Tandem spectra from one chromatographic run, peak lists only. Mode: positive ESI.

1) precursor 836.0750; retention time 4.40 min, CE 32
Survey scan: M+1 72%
strong [15-100%] | 70.065, 84.081, 129.102, 613.826

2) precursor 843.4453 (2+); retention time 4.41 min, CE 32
strong [15-100%] | 186.124, 214.117, 247.130, 313.187, 460.235, 613.820, 1226.647, 1227.636
weak [0-15%] | 148.063, 632.805

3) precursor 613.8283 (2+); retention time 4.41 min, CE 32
strong [15-100%] | 129.103, 613.828
weak [0-15%] | 185.092, 240.134, 332.146, 549.305, 604.821, 605.317, 658.357, 987.539

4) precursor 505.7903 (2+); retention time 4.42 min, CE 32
strong [15-100%] | 129.102, 505.791
weak [0-15%] | 70.065, 84.081, 116.071, 386.225, 434.262, 442.278, 448.265, 771.439

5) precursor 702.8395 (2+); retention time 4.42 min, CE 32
strong [15-100%] | 110.071, 136.075, 166.061, 228.113, 284.103, 301.129, 647.965, 648.298, 902.910, 903.410

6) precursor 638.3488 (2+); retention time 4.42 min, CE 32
strong [15-100%] | 129.102, 638.349
weak [0-15%] | 105.066, 130.050, 147.076, 186.124, 216.098, 234.109, 490.262, 629.346

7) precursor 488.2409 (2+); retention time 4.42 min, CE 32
strong [15-100%] | 72.081, 84.044, 84.081, 101.071, 129.102, 130.050, 147.077, 226.119, 234.108, 244.130

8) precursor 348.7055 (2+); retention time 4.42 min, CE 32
strong [15-100%] | 86.096, 110.071, 348.707, 583.319
weak [0-15%] | 84.081, 129.103, 156.077, 266.164, 284.171, 584.322

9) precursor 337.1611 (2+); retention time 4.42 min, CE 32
strong [15-100%] | 70.065, 84.081, 116.071, 129.102, 197.103, 386.225, 442.276
weak [0-15%] | 84.045, 331.857, 386.725

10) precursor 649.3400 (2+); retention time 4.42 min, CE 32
strong [15-100%] | 649.341
weak [0-15%] | 105.066, 129.102, 147.077, 181.061, 216.098, 640.831, 724.404, 852.489, 1082.587

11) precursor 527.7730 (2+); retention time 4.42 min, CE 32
strong [15-100%] | 84.044, 110.071, 136.076, 301.130
weak [0-15%] | 165.055, 166.061, 182.081, 209.140, 228.113, 284.103

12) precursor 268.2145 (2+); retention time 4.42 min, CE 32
strong [15-100%] | 58.065, 84.081, 112.112, 250.696, 259.702, 260.203, 268.214, 407.290
weak [0-15%] | 213.161, 259.207

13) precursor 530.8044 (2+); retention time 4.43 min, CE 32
strong [15-100%] | 84.081, 129.102, 186.124, 466.246, 472.262, 481.252, 481.753, 530.805
weak [0-15%] | 490.262, 589.332

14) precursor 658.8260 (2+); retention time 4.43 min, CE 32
strong [15-100%] | 129.102, 197.103, 214.130, 332.147, 434.192, 649.807, 650.310, 658.821, 883.469
weak [0-15%] | 185.092

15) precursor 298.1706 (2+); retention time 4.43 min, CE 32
strong [15-100%] | 281.051, 282.051, 284.031, 300.062
weak [0-15%] | 266.019, 267.998, 275.169, 283.038, 298.167, 301.059

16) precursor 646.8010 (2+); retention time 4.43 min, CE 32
strong [15-100%] | 110.072, 540.231, 631.805, 637.796, 646.802
weak [0-15%] | 147.078, 234.108, 629.425, 632.290, 638.296

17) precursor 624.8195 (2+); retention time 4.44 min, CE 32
strong [15-100%] | 624.820
weak [0-15%] | 110.072, 129.102, 201.124, 560.305, 616.309, 679.372, 679.873, 778.842, 779.349

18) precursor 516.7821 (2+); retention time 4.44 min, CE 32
strong [15-100%] | 516.782
weak [0-15%] | 84.081, 116.071, 129.103, 402.704, 468.256, 468.757, 507.775, 508.266, 1010.570

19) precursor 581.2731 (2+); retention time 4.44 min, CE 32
strong [15-100%] | 84.044, 102.055, 110.072, 129.102, 130.050, 141.066, 147.077, 159.076, 187.072, 234.109

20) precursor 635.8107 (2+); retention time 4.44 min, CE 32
strong [15-100%] | 110.071, 480.247, 529.240, 626.309, 635.807
weak [0-15%] | 129.102, 480.746, 571.286, 626.801, 627.292

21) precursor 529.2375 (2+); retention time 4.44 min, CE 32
strong [15-100%] | 465.244, 480.249, 480.751
weak [0-15%] | 408.702, 414.704, 423.708, 465.745, 471.245, 471.747, 529.239

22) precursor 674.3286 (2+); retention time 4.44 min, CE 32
strong [15-100%] | 552.295, 665.324, 665.826, 674.329
weak [0-15%] | 129.102, 355.162, 477.241, 576.310, 691.337, 819.431

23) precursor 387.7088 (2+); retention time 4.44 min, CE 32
strong [15-100%] | 84.044, 331.167, 378.704, 387.709
weak [0-15%] | 70.065, 86.096, 102.055, 115.087, 322.161, 379.202

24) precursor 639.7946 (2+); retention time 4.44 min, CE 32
strong [15-100%] | 101.071, 105.066, 106.050, 129.102, 175.072, 181.061, 193.082, 216.098, 355.161, 383.156

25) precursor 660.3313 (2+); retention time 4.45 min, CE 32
strong [15-100%] | 660.331
weak [0-15%] | 543.782, 596.304, 596.799, 637.815, 638.315, 650.766, 651.315, 651.815, 652.322

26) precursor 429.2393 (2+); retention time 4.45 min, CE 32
strong [15-100%] | 70.065, 72.081, 84.081, 110.072, 129.102, 171.150, 429.242, 543.761, 544.266, 593.298

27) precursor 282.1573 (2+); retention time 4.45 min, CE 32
strong [15-100%] | 110.071, 241.144, 241.643, 250.150, 250.649, 259.155, 259.656, 273.153, 282.158, 300.062

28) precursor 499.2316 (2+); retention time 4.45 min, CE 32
strong [15-100%] | 70.065, 72.081, 84.044, 84.081, 86.096, 110.071, 129.102, 499.234, 560.919, 561.251

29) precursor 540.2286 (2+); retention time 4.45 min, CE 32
strong [15-100%] | 425.693, 482.723, 491.240, 491.740, 540.229
weak [0-15%] | 110.071, 404.683, 426.190, 434.701, 476.237

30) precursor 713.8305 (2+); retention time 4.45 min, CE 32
strong [15-100%] | 563.285, 713.833
weak [0-15%] | 519.769, 563.785, 576.309, 620.801, 621.296, 670.316, 704.828, 705.311

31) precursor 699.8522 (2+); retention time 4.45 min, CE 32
strong [15-100%] | 186.124, 699.853
weak [0-15%] | 110.072, 129.102, 141.102, 214.118, 321.177, 486.257, 690.852, 691.343

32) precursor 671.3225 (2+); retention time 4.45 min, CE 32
strong [15-100%] | 110.071, 661.753, 671.323
weak [0-15%] | 129.102, 202.118, 649.292, 652.804, 653.322, 653.834, 662.284

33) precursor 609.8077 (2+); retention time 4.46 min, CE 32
strong [15-100%] | 609.808
weak [0-15%] | 101.071, 129.102, 240.134, 477.241, 552.294, 576.310, 601.296, 691.338, 819.433

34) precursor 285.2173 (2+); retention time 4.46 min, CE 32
strong [15-100%] | 58.066, 84.081, 112.112, 129.103, 267.206, 267.703, 268.982, 276.212, 276.711, 285.219

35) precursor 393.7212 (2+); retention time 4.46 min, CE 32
strong [15-100%] | 64.284, 70.065, 72.081, 84.045, 84.080, 86.097, 92.401, 110.071, 156.074, 697.458

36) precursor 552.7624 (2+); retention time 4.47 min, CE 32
strong [15-100%] | 84.044, 101.071, 129.102, 130.050, 147.077, 217.082, 234.109, 337.150, 355.162, 552.762

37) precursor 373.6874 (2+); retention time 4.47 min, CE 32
strong [15-100%] | 72.081, 187.109, 532.277, 647.302
weak [0-15%] | 55.054, 169.097, 215.102, 239.151, 433.205, 648.290

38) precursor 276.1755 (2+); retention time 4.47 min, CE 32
strong [15-100%] | 110.072, 235.163, 244.168, 244.666, 253.173, 253.675, 267.171, 276.176
weak [0-15%] | 226.158, 235.660

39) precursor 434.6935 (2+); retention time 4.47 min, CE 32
strong [15-100%] | 110.072, 156.077, 227.140, 412.699, 413.199
weak [0-15%] | 84.045, 98.096, 335.170, 403.694, 669.322

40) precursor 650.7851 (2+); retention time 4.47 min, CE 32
strong [15-100%] | 110.072, 129.102, 185.092, 201.124, 240.136, 434.188, 618.329, 641.789, 642.294, 867.468

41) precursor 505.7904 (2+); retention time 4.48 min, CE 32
strong [15-100%] | 129.102, 505.792
weak [0-15%] | 84.081, 116.071, 240.136, 386.227, 434.261, 442.275, 448.259, 771.442

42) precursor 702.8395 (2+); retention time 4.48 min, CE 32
strong [15-100%] | 110.071, 702.841
weak [0-15%] | 129.102, 477.240, 552.292, 576.305, 609.811, 691.341, 819.420, 965.493

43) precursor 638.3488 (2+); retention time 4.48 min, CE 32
strong [15-100%] | 129.102, 638.348
weak [0-15%] | 105.066, 110.071, 130.050, 147.076, 186.123, 216.099, 234.110, 490.260

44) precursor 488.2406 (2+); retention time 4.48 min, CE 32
strong [15-100%] | 72.081, 84.045, 84.081, 86.096, 110.071, 129.102, 130.050, 147.076, 234.109, 489.749

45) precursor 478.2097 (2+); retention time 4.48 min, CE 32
strong [15-100%] | 110.072, 227.139, 403.694, 447.209, 456.215, 456.715, 669.321
weak [0-15%] | 389.697, 412.698, 641.328

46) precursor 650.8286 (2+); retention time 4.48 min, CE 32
strong [15-100%] | 129.102, 434.188, 650.828, 867.470
weak [0-15%] | 145.061, 157.096, 185.092, 193.082, 240.135, 641.821

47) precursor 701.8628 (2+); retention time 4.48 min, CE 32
strong [15-100%] | 110.071, 701.868, 964.498
weak [0-15%] | 411.237, 416.265, 439.229, 686.322, 686.653, 695.341, 965.486

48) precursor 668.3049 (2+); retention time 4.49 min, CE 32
strong [15-100%] | 101.071, 106.050, 129.102, 141.066, 159.077, 187.071, 193.082, 216.098, 668.306, 928.441

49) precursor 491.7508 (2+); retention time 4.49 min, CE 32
strong [15-100%] | 72.081, 110.071, 156.077, 171.149, 491.752, 784.359
weak [0-15%] | 70.065, 199.144, 335.171, 669.336

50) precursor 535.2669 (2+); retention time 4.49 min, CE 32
strong [15-100%] | 84.081, 86.096, 110.072, 112.112, 129.139, 171.149, 317.212, 407.293, 461.338, 535.261

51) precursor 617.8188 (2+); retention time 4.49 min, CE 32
strong [15-100%] | 86.097, 110.072, 129.102, 130.050, 147.077, 201.123, 550.295, 617.811, 824.949
weak [0-15%] | 1088.541

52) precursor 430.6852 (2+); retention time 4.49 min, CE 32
strong [15-100%] | 84.044, 84.081, 86.097, 110.072, 129.102, 154.049
weak [0-15%] | 72.081, 88.040, 242.188, 373.173

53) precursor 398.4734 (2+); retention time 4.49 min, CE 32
strong [15-100%] | 84.081, 86.096, 88.039, 110.072, 129.102, 156.076, 201.124, 449.246, 454.930, 455.258

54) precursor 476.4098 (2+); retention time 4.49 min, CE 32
strong [15-100%] | 70.065, 84.044, 86.096, 110.072, 129.102, 679.850
weak [0-15%] | 72.081, 84.081, 482.751, 680.349

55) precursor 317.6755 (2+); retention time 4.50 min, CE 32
strong [15-100%] | 84.045, 110.072, 130.050, 156.077, 203.629, 294.672, 317.676
weak [0-15%] | 85.028, 295.175, 350.232

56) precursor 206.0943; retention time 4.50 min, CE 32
strong [15-100%] | 147.063, 189.074
weak [0-15%] | 119.069, 127.956, 133.085, 145.083, 146.060, 160.096, 171.064, 188.070

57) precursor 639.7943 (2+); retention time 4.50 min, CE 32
strong [15-100%] | 101.072, 106.049, 129.102, 193.082, 216.097, 227.065, 355.165, 578.271, 639.802, 853.399

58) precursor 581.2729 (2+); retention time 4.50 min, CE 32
strong [15-100%] | 84.044, 102.055, 129.103, 130.050, 141.066, 147.076, 159.076, 187.072, 234.108, 581.271

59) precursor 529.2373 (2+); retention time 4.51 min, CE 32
strong [15-100%] | 84.045, 86.096, 110.072, 465.243, 480.248, 480.752, 518.242, 518.495, 518.743, 524.996

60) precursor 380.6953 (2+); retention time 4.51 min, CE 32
strong [15-100%] | 72.081, 88.039, 129.102, 226.119, 239.150, 240.134, 472.245
weak [0-15%] | 84.081, 173.055, 489.265

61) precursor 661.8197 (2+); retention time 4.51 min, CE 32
strong [15-100%] | 661.819
weak [0-15%] | 129.102, 222.124, 240.135, 456.170, 569.278, 652.816, 653.309, 754.336, 861.453

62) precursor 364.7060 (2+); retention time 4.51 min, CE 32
strong [15-100%] | 308.165, 364.706
weak [0-15%] | 70.065, 84.044, 86.096, 128.071, 230.634, 286.644, 287.180, 308.664

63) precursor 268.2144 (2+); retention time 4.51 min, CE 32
strong [15-100%] | 58.065, 81.070, 84.081, 99.081, 112.112, 136.062, 250.697, 259.701, 268.214
weak [0-15%] | 260.204

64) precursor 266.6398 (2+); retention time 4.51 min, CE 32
strong [15-100%] | 69.070, 84.045, 86.096, 101.071, 132.102, 145.061, 226.610, 235.124, 240.099
weak [0-15%] | 197.129

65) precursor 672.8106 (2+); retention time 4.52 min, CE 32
strong [15-100%] | 672.812
weak [0-15%] | 110.071, 129.103, 629.292, 629.800, 630.291, 641.819, 654.782, 663.798, 664.303

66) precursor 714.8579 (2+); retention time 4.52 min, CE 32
strong [15-100%] | 110.071, 129.103, 130.049, 147.076, 239.152, 240.134, 257.160, 562.246, 586.236, 867.455

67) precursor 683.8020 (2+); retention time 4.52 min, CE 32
strong [15-100%] | 110.072, 126.055, 129.102, 130.050, 138.055, 144.064, 201.123, 683.798, 740.710, 808.400

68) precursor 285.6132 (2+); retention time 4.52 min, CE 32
strong [15-100%] | 81.070, 84.044, 84.081, 86.096, 99.081, 112.112, 129.139, 203.225, 276.606, 285.613

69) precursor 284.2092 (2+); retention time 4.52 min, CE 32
strong [15-100%] | 58.065, 81.070, 84.081, 112.112, 129.139, 257.688, 266.693, 275.204, 275.700, 284.211

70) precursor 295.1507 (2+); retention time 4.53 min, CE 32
strong [15-100%] | 84.044, 86.096, 101.071, 115.050, 132.102, 197.129, 198.087, 201.098, 246.117, 255.122

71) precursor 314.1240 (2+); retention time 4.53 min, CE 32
strong [15-100%] | 86.096, 170.550, 234.579, 235.072, 249.069, 257.582, 314.123
weak [0-15%] | 226.066, 248.577, 258.084

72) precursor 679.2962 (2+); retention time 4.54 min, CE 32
strong [15-100%] | 679.296
weak [0-15%] | 102.055, 141.066, 159.076, 187.072, 528.749, 529.229, 586.264, 586.761, 670.292

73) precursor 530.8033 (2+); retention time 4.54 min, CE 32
strong [15-100%] | 84.081, 86.096, 110.071, 129.102, 156.077, 201.123, 229.119, 530.805, 682.375
weak [0-15%] | 525.288

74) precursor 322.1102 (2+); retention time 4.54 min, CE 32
strong [15-100%] | 84.044, 86.096, 101.071, 214.055, 242.565, 256.562, 257.062, 313.597, 322.108, 354.049

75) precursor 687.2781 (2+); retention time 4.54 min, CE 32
strong [15-100%] | 536.732, 594.247, 687.280
weak [0-15%] | 129.103, 141.066, 537.237, 594.751, 669.764, 678.272, 678.766

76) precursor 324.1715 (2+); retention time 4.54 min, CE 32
strong [15-100%] | 56.050, 70.065, 74.060, 84.044, 140.070, 203.103, 231.098, 304.161, 417.246, 546.286

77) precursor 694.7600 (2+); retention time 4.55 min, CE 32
strong [15-100%] | 110.072, 129.103, 195.077, 226.156, 306.142, 623.954, 656.296, 688.637, 688.970, 689.303

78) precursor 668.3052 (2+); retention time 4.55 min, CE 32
strong [15-100%] | 101.071, 129.102, 141.066, 159.076, 175.071, 187.071, 193.082, 216.098, 668.305, 928.437

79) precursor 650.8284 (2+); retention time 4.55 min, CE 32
strong [15-100%] | 101.071, 110.071, 129.102, 187.144, 578.613, 578.939, 579.267, 650.827, 867.413, 867.901

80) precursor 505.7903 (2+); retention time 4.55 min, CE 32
strong [15-100%] | 129.102, 505.791
weak [0-15%] | 70.065, 84.081, 110.071, 116.071, 240.135, 386.230, 442.280, 771.444

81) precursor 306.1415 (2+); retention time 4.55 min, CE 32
strong [15-100%] | 84.045, 86.096, 87.055, 101.071, 115.050, 136.061, 306.145, 452.190, 480.194, 497.232

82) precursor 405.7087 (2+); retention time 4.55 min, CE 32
strong [15-100%] | 84.081, 86.097, 129.102, 136.087, 164.082, 292.141, 327.173, 375.199, 383.714, 384.215

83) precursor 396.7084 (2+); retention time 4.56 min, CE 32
strong [15-100%] | 60.045, 72.081, 84.081, 86.097, 106.050, 129.102, 187.108, 215.103, 578.316
weak [0-15%] | 110.072

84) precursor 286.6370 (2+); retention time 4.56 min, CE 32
strong [15-100%] | 84.044, 86.096, 87.055, 115.050, 129.066, 132.103, 197.129, 246.116, 255.121, 283.104

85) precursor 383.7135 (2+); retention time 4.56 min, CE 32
strong [15-100%] | 86.096, 87.055, 129.102, 136.087, 164.082, 252.073, 292.139, 327.172, 375.201, 383.714

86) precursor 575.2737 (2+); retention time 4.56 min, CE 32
strong [15-100%] | 84.045, 84.081, 101.071, 106.050, 129.102, 175.072, 193.082, 216.097, 244.132, 575.265

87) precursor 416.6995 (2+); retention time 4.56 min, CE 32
strong [15-100%] | 74.060, 84.045, 86.097, 110.071, 338.168, 394.705, 395.208
weak [0-15%] | 129.102, 136.087, 201.124

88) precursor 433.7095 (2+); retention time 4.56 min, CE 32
strong [15-100%] | 84.045, 86.097, 110.072, 116.071, 147.076, 159.079, 201.123, 205.082, 302.820, 510.258

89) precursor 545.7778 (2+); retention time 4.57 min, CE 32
strong [15-100%] | 530.774, 545.778
weak [0-15%] | 84.045, 110.072, 125.071, 129.103, 173.093, 474.229, 489.242, 531.269

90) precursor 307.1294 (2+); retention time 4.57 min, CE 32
strong [15-100%] | 84.045, 86.096, 136.062, 137.067, 218.581, 250.046, 283.619, 299.937, 302.770, 430.283

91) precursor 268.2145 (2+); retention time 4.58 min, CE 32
strong [15-100%] | 58.066, 81.070, 84.081, 99.081, 112.112, 201.659, 210.173, 250.697, 259.702, 268.215

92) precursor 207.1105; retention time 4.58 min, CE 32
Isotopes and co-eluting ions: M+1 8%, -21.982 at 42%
strong [15-100%] | 207.111
weak [0-15%] | 207.019

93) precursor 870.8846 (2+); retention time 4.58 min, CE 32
strong [15-100%] | 742.335, 861.876, 862.367, 862.867, 863.365, 870.878
weak [0-15%] | 129.103, 195.081, 212.102, 742.823

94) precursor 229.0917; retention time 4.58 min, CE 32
strong [15-100%] | 86.096, 116.071
weak [0-15%] | 69.070, 70.065

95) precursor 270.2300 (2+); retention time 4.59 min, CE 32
strong [15-100%] | 58.066, 84.045, 84.081, 112.112, 252.710, 261.100, 261.213, 261.717, 262.221, 270.230

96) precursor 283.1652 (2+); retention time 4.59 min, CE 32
strong [15-100%] | 110.071, 205.152, 219.149, 228.155, 237.161, 251.157, 260.163, 260.664, 274.160, 283.165

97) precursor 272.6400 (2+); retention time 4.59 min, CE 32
strong [15-100%] | 86.096, 201.124, 202.912, 216.048, 258.901
weak [0-15%] | 141.101, 160.036, 202.126, 229.118, 230.908

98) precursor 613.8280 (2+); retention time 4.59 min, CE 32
strong [15-100%] | 129.102, 187.144, 613.829
weak [0-15%] | 110.071, 332.146, 541.942, 542.271, 658.356, 812.422, 812.911

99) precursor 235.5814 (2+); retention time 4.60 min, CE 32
strong [15-100%] | 178.068, 187.074, 235.582
weak [0-15%] | 86.097, 169.062, 187.574, 190.567, 206.063, 225.019, 355.128

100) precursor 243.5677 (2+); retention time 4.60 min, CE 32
strong [15-100%] | 88.040, 90.055, 176.041, 185.047, 191.046, 235.054, 337.058
weak [0-15%] | 70.029, 162.044, 185.549

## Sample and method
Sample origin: Homo sapiens
MS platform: Thermo Q Exactive HF-X Orbitrap
Sample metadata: birth outcome: Not-live birth; clinical group: normal semen quality; material: seminal plasma; chromatography: Reversed phase; Acquity UPLC HSS T3 C18 (100 x 2.1mm, 1.8um); seminal quality: NSQ
Title: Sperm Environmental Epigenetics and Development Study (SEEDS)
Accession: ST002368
